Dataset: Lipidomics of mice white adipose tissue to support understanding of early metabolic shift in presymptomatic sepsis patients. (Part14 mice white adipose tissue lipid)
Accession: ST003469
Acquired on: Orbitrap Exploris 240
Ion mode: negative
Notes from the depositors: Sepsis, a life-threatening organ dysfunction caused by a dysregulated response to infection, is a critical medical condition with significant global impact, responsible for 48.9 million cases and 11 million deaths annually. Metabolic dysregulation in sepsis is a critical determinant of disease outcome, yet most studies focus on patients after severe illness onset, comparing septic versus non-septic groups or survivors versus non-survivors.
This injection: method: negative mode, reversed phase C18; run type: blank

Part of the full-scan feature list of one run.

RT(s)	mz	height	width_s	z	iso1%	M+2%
1261	824.808	1.0e5	5	-	-	-
1261	594.843	9.8e4	28	-	-	-
1261	716.841	9.8e4	7	-	-	-
1261	954.767	9.3e4	5	-	-	-
1261	931.774	8.7e4	6	-	-	-
1261	841.795	8.6e4	6	1	59	-
1261	1148.771	8.2e4	5	-	-	-
1261	692.848	7.4e4	5	-	-	-
1261	773.807	7.2e4	6	-	-	-
1261	402.885	7.0e4	8	-	-	-
1261	977.769	6.4e4	6	-	-	-
1261	772.799	6.3e4	8	-	-	-
1261	784.827	6.2e4	6	-	-	-
1261	476.921	6.2e4	3	-	-	-
1261	227.494	6.1e4	5	-	-	-
1261	201.071	6.1e4	9	-	-	-
1261	621.859	6.0e4	16	-	-	-
1261	748.870	5.7e4	6	-	-	-
1262	316.948	1.9e6	7	1	5	3
1262	248.960	1.8e6	10	1	7	-
1262	520.910	1.3e6	6	1	9	3
1262	452.923	1.3e6	7	1	8	4
1262	588.897	1.3e6	6	1	11	5
1262	362.941	1.3e6	7	1	18	13
1262	384.935	1.2e6	7	1	10	-
1262	294.953	8.4e5	8	1	16	14
1262	656.885	7.9e5	5	1	13	-
1262	724.872	6.4e5	5	1	10	-
1262	604.871	5.1e5	5	-	-	-
1262	446.905	4.4e5	9	-	-	-
1262	718.854	4.3e5	6	1	19	-
1262	792.860	4.2e5	5	1	20	-
1262	536.884	4.1e5	5	-	-	-
1262	672.858	4.0e5	5	-	-	-
1262	786.841	3.8e5	6	1	22	-
1262	740.846	3.7e5	4	-	-	-
1262	634.890	3.6e5	6	-	-	-
1262	702.877	3.4e5	5	1	34	18
1262	468.897	3.0e5	6	-	-	-
1262	854.829	2.9e5	5	1	32	-
1262	770.864	2.7e5	5	1	39	-
1262	808.833	2.6e5	5	1	35	29
1262	343.995	2.5e5	12	-	-	-
1262	928.835	2.0e5	5	-	-	-
1262	996.822	1.5e5	4	-	-	-
1262	892.796	1.5e5	5	1	58	64
1262	203.074	1.4e5	4	-	-	-
1262	934.785	1.4e5	4	-	-	-
1262	906.839	1.2e5	6	-	-	-
1262	798.807	1.2e5	7	-	-	-
1262	1012.795	1.2e5	5	-	-	-
1262	938.791	1.1e5	7	-	-	-
1262	844.803	1.1e5	7	-	-	-
1262	1002.773	1.1e5	4	-	-	-
1262	928.772	1.1e5	5	-	-	-
1262	900.823	1.0e5	5	-	-	-
1262	1052.773	1.0e5	4	-	-	-
1262	915.799	1.0e5	7	-	-	-
1262	832.835	9.9e4	7	-	-	-
1262	1126.779	9.8e4	4	-	-	-
1262	896.808	9.1e4	4	-	-	-
1262	1028.770	8.9e4	6	1	84	-
1262	1142.751	8.8e4	3	-	-	-
1262	462.879	8.3e4	10	-	-	-
1262	1068.750	8.2e4	4	-	-	-
1262	1074.768	8.0e4	3	-	-	-
1262	863.787	8.0e4	7	-	-	-
1262	636.889	7.9e4	5	-	-	-
1262	818.790	7.8e4	7	-	-	-
1262	760.835	7.6e4	7	-	-	-
1262	612.896	7.0e4	7	-	-	-
1262	968.810	6.5e4	5	-	-	-
1262	962.789	6.4e4	4	-	-	-
1262	226.966	9.9e5	10	1	14	15
1262	650.867	4.9e5	7	1	15	9
1262	734.829	2.2e5	7	1	26	-
1262	802.816	2.0e5	5	1	31	-
1262	922.815	1.8e5	5	-	-	-
1262	666.841	1.8e5	8	-	-	-
1262	598.854	1.8e5	7	-	-	-
1262	870.803	1.7e5	5	-	-	-
1262	322.904	1.5e5	6	-	-	-
1262	530.867	1.5e5	8	-	-	-
1262	332.922	1.3e5	5	-	-	-
1262	254.917	1.3e5	9	-	-	-
1262	662.833	1.2e5	9	-	-	-
1262	620.845	1.1e5	6	-	-	-
1262	756.821	1.1e5	5	-	-	-
1262	912.790	1.1e5	3	-	-	-
1262	776.816	1.1e5	7	-	-	-
1262	764.847	1.1e5	8	-	-	-
1262	866.795	1.1e5	6	-	-	-
1262	916.799	1.0e5	7	-	-	-
1262	688.833	1.0e5	5	-	-	-
1262	960.784	9.0e4	4	-	-	-
1262	708.827	8.8e4	8	1	44	-
1262	984.786	8.7e4	5	-	-	-
1262	996.759	8.6e4	6	1	59	-
1262	572.853	8.4e4	8	-	-	-
1262	886.781	7.4e4	7	-	-	-
1262	552.857	7.4e4	4	-	-	-
1262	882.774	7.3e4	4	-	-	-
1262	600.853	6.2e4	7	-	-	-
1262	1120.763	6.2e4	5	-	-	-
1262	682.817	6.1e4	8	-	-	-
1263	378.918	7.6e5	9	-	-	-
1263	582.880	5.5e5	7	1	13	-
1263	514.893	5.4e5	7	1	12	-
1263	780.825	1.6e5	9	-	-	-
1263	394.891	1.1e5	10	-	-	-
1263	526.866	8.7e4	5	-	-	-
1263	408.933	8.3e4	10	1	44	-
1263	640.840	6.8e4	14	-	-	-
1263	393.894	5.8e4	16	-	-	-
1264	500.784	2.0e5	3	-	-	-
1264	659.825	9.6e4	7	-	-	-
1264	410.812	9.3e4	17	-	-	-
1264	544.908	8.1e4	7	-	-	-
1264	909.782	7.8e4	9	1	66	-
1264	705.820	7.6e4	11	-	-	-
1264	760.778	6.2e4	11	-	-	-
1264	1110.735	5.8e4	5	-	-	-
1264	396.891	5.8e4	11	-	-	-
1264	420.841	2.2e5	13	-	-	-
1264	712.838	1.9e5	9	-	-	-
1264	628.873	1.4e5	10	1	38	27
1264	488.828	1.3e5	13	-	-	-
1264	696.860	1.3e5	9	-	-	-
1264	932.775	8.7e4	8	-	-	-
1264	390.892	8.7e4	7	-	-	-
1264	724.809	8.3e4	7	-	-	-
1264	605.756	8.0e4	10	-	-	-
1264	588.836	6.6e4	7	-	-	-
1264	637.834	5.8e4	11	-	-	-
1265	242.943	5.1e5	28	-	-	-
1265	310.931	4.1e5	15	-	-	-
1265	644.851	2.0e5	14	-	-	-
1265	860.783	9.1e4	8	-	-	-
1265	792.793	8.1e4	9	-	-	-
1265	656.819	6.8e4	12	-	-	-
1265	542.841	6.5e4	6	-	-	-
1266	560.886	1.4e5	13	-	-	-
1266	922.755	7.3e4	5	-	-	-
1266	458.879	6.7e4	5	-	-	-
1266	452.862	7.9e4	9	-	-	-
1267	539.787	7.3e4	7	-	-	-
1268	520.850	6.1e4	6	-	-	-
1268	424.911	1.4e5	19	-	-	-
1268	492.898	1.1e5	15	-	-	-
1268	660.825	7.0e4	15	-	-	-
1268	634.827	5.6e4	5	-	-	-
1269	249.978	1.3e6	4	1	8	-
1269	225.897	8.6e5	5	-	-	-
1269	239.949	8.3e5	5	-	-	-
1269	352.853	2.9e5	4	-	-	-
1269	227.894	2.8e5	5	-	-	-
1269	241.946	2.8e5	5	-	-	-
1269	469.781	2.4e5	5	-	-	-
1269	205.988	2.3e5	5	-	-	-
1269	233.931	1.0e5	5	-	-	-
1269	618.786	9.5e4	17	-	-	-
1269	236.930	9.2e4	3	-	-	-
1269	200.859	8.1e4	5	-	-	-
1269	262.858	7.2e4	6	-	-	-
1269	247.983	6.1e4	7	-	-	-
1269	304.870	6.1e4	7	-	-	-
1269	416.847	6.0e4	5	-	-	-
1269	202.940	5.9e4	14	-	-	-
1270	576.863	2.0e5	18	-	-	-
1270	272.959	1.2e5	22	-	-	-
1270	774.808	8.2e4	14	-	-	-
1270	592.837	6.1e4	18	-	-	-
1272	508.876	2.3e5	20	-	-	-
1272	384.874	6.9e4	15	-	-	-
1273	706.821	1.2e5	17	-	-	-
1273	622.856	9.3e4	14	1	23	-
1273	356.923	9.4e4	25	1	25	-
1273	316.887	7.7e4	18	-	-	-
1273	690.844	6.6e4	17	-	-	-
1273	524.850	6.5e4	14	-	-	-
1273	514.833	6.1e4	18	-	-	-
1275	252.927	1.1e5	20	-	-	-
1275	644.790	7.4e4	25	-	-	-
1276	638.834	1.8e5	24	1	14	-
1276	554.869	1.0e5	18	-	-	-
1276	486.881	9.8e4	30	-	-	-
1277	712.776	7.6e4	14	-	-	-
1277	446.845	1.0e5	18	-	-	-
1277	289.938	8.6e4	29	-	-	-
1279	768.791	8.6e4	22	-	-	-
1279	684.827	5.6e4	25	-	-	-
1280	204.957	5.8e4	35	-	-	-
1281	290.934	6.6e4	31	-	-	-
1282	830.762	6.1e4	24	-	-	-
1285	654.808	6.3e4	31	-	-	-
1289	774.747	6.1e4	13	-	-	-
1310	352.853	2.6e5	3	-	-	-
1310	482.811	1.2e5	3	-	-	-
